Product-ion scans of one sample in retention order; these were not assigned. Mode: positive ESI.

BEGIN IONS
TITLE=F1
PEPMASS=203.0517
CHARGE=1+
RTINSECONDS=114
63.030 7
88.108 11
113.099 8
143.076 100
158.075 13
159.010 19
160.083 10
173.019 5
175.084 29
185.075 61
END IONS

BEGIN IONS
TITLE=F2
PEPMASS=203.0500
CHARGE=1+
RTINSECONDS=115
70.090 8
113.136 9
116.151 40
143.010 100
144.064 9
158.204 74
159.129 8
160.144 12
185.108 69
186.105 11
END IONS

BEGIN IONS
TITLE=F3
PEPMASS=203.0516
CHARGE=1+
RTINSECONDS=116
88.095 45
113.120 2
116.064 61
133.067 40
143.104 12
158.098 76
159.087 4
172.099 100
175.020 2
185.094 9
END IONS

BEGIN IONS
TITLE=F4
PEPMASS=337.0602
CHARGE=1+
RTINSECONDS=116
175.081 24
203.106 100
204.022 70
217.083 67
221.094 11
233.082 19
247.113 87
279.116 59
291.116 13
293.150 11
END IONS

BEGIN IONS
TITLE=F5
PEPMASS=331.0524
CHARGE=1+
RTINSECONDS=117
198.135 2
207.107 1
225.111 13
243.035 2
251.069 3
269.107 32
271.253 2
273.110 3
285.210 1
287.148 100
END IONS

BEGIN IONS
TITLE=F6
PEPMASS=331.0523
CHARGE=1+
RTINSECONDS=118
197.983 1
225.053 14
227.112 1
243.216 1
251.100 2
269.143 30
271.058 3
273.175 2
287.120 100
END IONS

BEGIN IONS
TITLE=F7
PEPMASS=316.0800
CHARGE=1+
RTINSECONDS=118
136.178 19
138.155 36
154.122 25
156.132 18
195.115 17
211.123 30
239.152 100
253.175 30
256.239 35
271.150 30
END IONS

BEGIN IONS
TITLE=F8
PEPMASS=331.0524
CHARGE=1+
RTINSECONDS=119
198.092 2
207.087 1
225.084 12
243.106 1
251.072 2
269.112 26
271.142 5
273.182 2
287.124 100
288.069 1
END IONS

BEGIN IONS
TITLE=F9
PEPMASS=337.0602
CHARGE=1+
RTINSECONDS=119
175.072 22
203.092 100
204.039 71
217.114 63
221.077 12
233.098 18
247.127 87
279.127 58
291.114 13
293.161 11
END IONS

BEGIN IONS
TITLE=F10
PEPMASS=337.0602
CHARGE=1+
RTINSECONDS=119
175.050 25
203.054 100
203.983 74
217.049 64
221.072 12
233.044 21
247.101 94
279.086 61
291.077 15
293.147 10
END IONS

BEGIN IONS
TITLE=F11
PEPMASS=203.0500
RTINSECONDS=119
88.100 29
100.078 37
115.086 26
116.078 34
125.153 14
133.142 33
143.049 27
158.083 50
172.059 100
185.123 38
END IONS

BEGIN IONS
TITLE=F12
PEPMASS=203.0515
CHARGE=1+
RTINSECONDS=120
83.085 9
100.122 64
113.070 8
133.113 40
143.019 46
158.102 35
172.161 100
185.207 80
186.132 10
188.220 8
END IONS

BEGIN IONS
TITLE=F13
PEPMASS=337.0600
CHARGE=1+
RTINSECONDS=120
175.098 25
203.116 100
204.049 77
217.107 67
221.113 14
233.117 20
247.122 96
279.135 66
291.144 15
293.165 13
END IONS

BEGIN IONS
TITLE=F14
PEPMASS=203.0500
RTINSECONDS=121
71.074 3
131.985 3
143.138 69
158.186 42
160.165 6
167.160 3
172.101 100
175.118 11
185.187 50
186.237 4
END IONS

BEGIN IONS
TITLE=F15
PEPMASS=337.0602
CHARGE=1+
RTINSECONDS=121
175.111 24
203.107 100
204.052 75
217.124 66
221.115 12
233.120 21
247.116 90
279.155 62
291.152 15
293.193 10
END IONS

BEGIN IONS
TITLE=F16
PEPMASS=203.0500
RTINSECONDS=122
83.114 11
88.122 16
133.089 48
143.057 87
158.065 52
159.046 9
172.151 100
175.089 16
185.070 49
186.183 8
END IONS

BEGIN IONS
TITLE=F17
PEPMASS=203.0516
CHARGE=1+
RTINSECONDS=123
113.004 10
115.065 32
116.128 67
125.152 17
133.156 69
143.134 80
158.187 54
172.094 100
175.025 16
185.198 38
END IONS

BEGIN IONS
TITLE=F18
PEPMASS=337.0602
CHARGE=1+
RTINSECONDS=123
175.061 23
203.079 100
204.009 72
217.073 60
221.059 12
233.038 19
247.089 90
279.126 63
291.069 13
293.119 12
END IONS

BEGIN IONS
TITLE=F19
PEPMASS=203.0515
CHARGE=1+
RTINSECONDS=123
113.137 11
116.103 55
126.154 10
139.087 6
143.032 97
158.158 53
159.050 9
172.081 91
185.201 100
188.051 9
END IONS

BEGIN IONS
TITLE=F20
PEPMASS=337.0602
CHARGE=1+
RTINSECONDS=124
175.071 24
203.104 100
204.032 72
217.077 67
221.079 11
233.076 19
247.089 93
279.117 65
291.131 14
293.173 11
END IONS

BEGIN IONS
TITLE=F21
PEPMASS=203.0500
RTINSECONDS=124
114.143 18
115.107 25
116.095 37
125.122 26
143.059 64
160.096 10
168.080 14
175.160 11
185.150 100
186.106 29
END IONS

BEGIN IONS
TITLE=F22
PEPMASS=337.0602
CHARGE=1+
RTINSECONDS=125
175.078 23
203.091 100
204.045 70
217.065 60
221.114 12
233.097 19
247.121 90
279.116 61
291.105 15
293.133 11
END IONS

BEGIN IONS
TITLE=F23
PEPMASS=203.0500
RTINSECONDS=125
113.079 20
114.111 7
133.093 42
143.058 85
158.115 73
159.198 12
172.083 100
175.211 17
185.178 82
186.149 18
END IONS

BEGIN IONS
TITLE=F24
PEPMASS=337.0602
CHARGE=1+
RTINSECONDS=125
175.079 25
203.105 100
204.023 72
217.075 58
221.086 12
233.076 21
247.104 92
279.108 61
291.096 15
293.150 11
END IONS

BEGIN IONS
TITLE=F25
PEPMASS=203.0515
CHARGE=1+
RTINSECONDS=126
70.030 25
113.055 8
126.117 7
131.168 9
133.122 27
143.120 64
144.180 9
158.190 66
172.126 100
185.181 79
END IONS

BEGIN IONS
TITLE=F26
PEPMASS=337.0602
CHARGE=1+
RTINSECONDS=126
175.100 23
203.115 100
204.062 69
217.117 64
221.114 12
233.117 19
247.132 90
279.173 59
291.151 14
293.227 11
END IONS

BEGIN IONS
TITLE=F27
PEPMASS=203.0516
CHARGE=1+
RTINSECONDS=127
88.105 31
113.143 16
115.139 29
116.086 25
126.118 24
133.110 38
143.137 100
158.137 48
175.185 11
185.184 79
END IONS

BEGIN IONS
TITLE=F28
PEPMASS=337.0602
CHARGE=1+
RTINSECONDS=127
175.061 23
203.100 100
204.008 65
217.076 62
221.087 12
233.067 18
247.113 85
279.140 61
291.123 12
293.112 10
END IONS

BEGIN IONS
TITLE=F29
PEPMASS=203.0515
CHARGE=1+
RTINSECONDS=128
115.156 30
116.150 48
134.118 6
143.061 73
144.155 6
159.174 6
160.130 15
172.055 100
185.133 55
188.048 8
END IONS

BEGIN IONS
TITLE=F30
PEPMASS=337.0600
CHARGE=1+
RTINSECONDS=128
175.092 23
203.102 100
204.035 72
217.063 60
221.092 12
233.108 20
247.109 92
279.135 62
291.102 13
293.108 12
END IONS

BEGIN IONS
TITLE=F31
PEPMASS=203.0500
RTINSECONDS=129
82.996 13
113.131 6
116.154 43
129.098 7
143.095 89
146.086 6
158.188 100
172.219 69
185.137 97
186.144 9
END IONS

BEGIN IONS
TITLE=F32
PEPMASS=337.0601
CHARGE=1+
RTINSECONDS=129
175.086 23
203.102 100
204.017 70
217.079 66
221.096 12
233.081 19
247.108 91
279.106 61
291.078 12
293.138 10
END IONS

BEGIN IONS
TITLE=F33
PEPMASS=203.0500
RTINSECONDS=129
113.056 6
116.149 26
133.144 26
143.002 60
157.100 9
158.112 45
159.125 7
172.188 100
175.080 10
185.196 42
END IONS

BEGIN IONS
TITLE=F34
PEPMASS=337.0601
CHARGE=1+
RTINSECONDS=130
175.075 25
203.101 100
204.030 72
217.080 62
221.095 11
233.084 20
247.111 93
279.125 59
291.092 12
293.156 12
END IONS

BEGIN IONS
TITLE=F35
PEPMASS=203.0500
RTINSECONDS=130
71.957 8
113.051 16
116.143 76
133.152 40
143.172 100
150.097 9
158.178 90
175.128 25
185.087 71
186.129 13
END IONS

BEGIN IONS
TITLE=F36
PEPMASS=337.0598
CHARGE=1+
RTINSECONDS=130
175.095 24
203.074 100
204.028 72
217.087 61
221.097 12
233.093 18
247.118 94
279.118 62
291.084 13
293.151 12
END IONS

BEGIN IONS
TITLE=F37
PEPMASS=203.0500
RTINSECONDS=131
100.110 62
115.135 27
143.102 65
157.059 9
158.143 74
159.138 21
172.193 100
175.128 25
185.081 69
185.993 9
END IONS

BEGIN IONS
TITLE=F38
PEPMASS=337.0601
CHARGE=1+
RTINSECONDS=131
175.068 24
203.085 100
204.042 74
217.086 65
221.104 10
233.090 18
247.138 92
279.145 60
291.147 14
293.173 10
END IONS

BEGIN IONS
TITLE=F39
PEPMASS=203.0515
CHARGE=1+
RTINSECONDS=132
116.128 41
133.130 31
143.112 60
157.198 6
159.168 14
172.202 100
175.167 14
184.183 12
185.143 66
188.027 9
END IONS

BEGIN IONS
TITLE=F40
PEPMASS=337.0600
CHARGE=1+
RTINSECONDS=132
175.070 23
203.076 100
203.994 67
217.070 59
221.074 12
233.095 18
247.072 89
279.106 57
291.115 12
293.154 11
END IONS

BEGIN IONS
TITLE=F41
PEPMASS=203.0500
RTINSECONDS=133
80.971 6
143.096 80
155.136 6
158.173 72
159.110 7
160.123 7
172.181 100
175.118 12
185.157 86
186.202 21
END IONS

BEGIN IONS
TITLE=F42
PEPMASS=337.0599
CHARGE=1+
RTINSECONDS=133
175.085 24
203.109 100
204.029 71
217.115 68
221.107 11
233.117 18
247.143 90
279.123 62
291.146 11
293.186 11
END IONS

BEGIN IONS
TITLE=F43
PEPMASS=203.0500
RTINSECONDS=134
88.119 25
115.117 22
125.134 9
126.107 15
143.055 54
143.951 16
158.129 52
172.130 100
175.076 8
185.139 58
END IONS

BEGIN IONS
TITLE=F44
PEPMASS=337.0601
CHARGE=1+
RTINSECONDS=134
175.086 23
203.138 100
204.046 73
217.098 65
221.121 12
233.078 19
247.122 90
279.160 60
291.116 11
293.139 11
END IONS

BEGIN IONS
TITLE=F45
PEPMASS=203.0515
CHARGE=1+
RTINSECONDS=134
88.082 47
100.074 84
115.136 19
116.115 59
125.136 19
143.124 94
158.121 70
172.057 73
175.148 50
185.052 100
END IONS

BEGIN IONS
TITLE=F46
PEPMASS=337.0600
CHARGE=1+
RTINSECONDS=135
175.089 24
203.085 100
204.033 76
217.082 63
221.095 13
233.120 21
247.117 99
279.138 65
291.129 11
293.165 12
END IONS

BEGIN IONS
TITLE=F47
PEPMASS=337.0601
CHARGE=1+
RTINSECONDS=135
175.047 24
203.053 100
203.993 71
217.060 65
221.098 11
233.068 21
247.100 92
279.108 64
291.093 11
293.121 12
END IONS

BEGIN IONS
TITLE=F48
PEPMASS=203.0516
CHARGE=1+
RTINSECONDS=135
115.088 28
125.114 43
133.113 35
143.042 68
146.004 6
150.061 10
172.139 100
175.071 38
185.085 86
186.144 13
END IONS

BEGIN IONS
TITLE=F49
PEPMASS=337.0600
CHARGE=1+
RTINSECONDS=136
175.072 24
203.087 100
204.022 71
217.080 65
221.095 12
233.093 21
247.114 88
279.135 62
291.073 11
293.139 12
END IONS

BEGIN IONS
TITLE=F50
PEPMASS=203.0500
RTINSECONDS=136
116.087 63
126.136 21
133.046 27
143.157 53
158.129 39
159.067 22
160.153 14
172.170 100
175.172 17
185.108 60
END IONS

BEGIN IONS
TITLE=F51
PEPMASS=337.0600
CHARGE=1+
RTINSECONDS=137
175.081 22
203.102 100
204.033 69
217.077 63
221.077 11
233.093 21
247.122 88
279.115 59
291.111 9
293.141 11
END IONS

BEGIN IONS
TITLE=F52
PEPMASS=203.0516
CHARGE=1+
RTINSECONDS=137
100.139 78
116.046 57
126.093 13
133.175 41
143.077 49
158.175 54
159.122 29
172.064 100
175.099 21
185.095 73
END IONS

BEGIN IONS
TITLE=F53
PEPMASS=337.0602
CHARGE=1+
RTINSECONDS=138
175.076 23
203.096 100
204.037 74
217.071 65
221.075 11
233.097 19
247.101 91
279.106 58
291.109 10
293.136 11
END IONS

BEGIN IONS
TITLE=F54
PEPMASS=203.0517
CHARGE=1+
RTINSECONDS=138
114.140 8
126.080 22
133.119 40
143.137 45
158.162 59
172.063 100
175.061 17
185.044 90
185.965 13
188.060 7
END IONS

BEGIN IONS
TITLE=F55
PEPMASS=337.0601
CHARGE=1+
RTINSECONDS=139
175.093 23
203.108 100
204.027 73
217.085 66
221.108 13
233.108 20
247.116 91
279.131 58
291.108 10
293.155 10
END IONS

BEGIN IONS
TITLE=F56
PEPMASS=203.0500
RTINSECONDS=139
100.109 64
115.004 20
125.127 24
127.135 14
133.108 62
143.099 47
158.022 66
172.189 100
175.121 38
185.147 99
END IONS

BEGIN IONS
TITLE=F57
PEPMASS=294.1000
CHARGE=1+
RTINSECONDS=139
132.081 19
133.082 13
160.056 100
161.026 89
247.120 5
248.116 12
END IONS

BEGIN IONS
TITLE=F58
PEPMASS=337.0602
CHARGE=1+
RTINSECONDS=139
175.086 24
203.096 100
204.033 68
217.082 63
221.103 12
233.115 20
247.140 85
279.155 61
291.130 10
293.159 11
END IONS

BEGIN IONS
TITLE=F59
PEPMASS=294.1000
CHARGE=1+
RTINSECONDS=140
132.084 19
133.076 11
160.059 100
161.051 83
247.122 5
248.137 11
END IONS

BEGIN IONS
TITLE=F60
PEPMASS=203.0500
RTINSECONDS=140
100.068 81
125.136 37
132.140 20
143.014 58
158.187 100
159.172 19
172.136 90
175.106 32
185.093 93
186.139 19
END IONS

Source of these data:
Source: Homo sapiens
Acquired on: LTQ Orbitrap Velos (Thermo Scientific)
Preparation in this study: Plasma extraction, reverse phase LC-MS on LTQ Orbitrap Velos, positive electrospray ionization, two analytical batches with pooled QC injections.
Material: maternal plasma
Title: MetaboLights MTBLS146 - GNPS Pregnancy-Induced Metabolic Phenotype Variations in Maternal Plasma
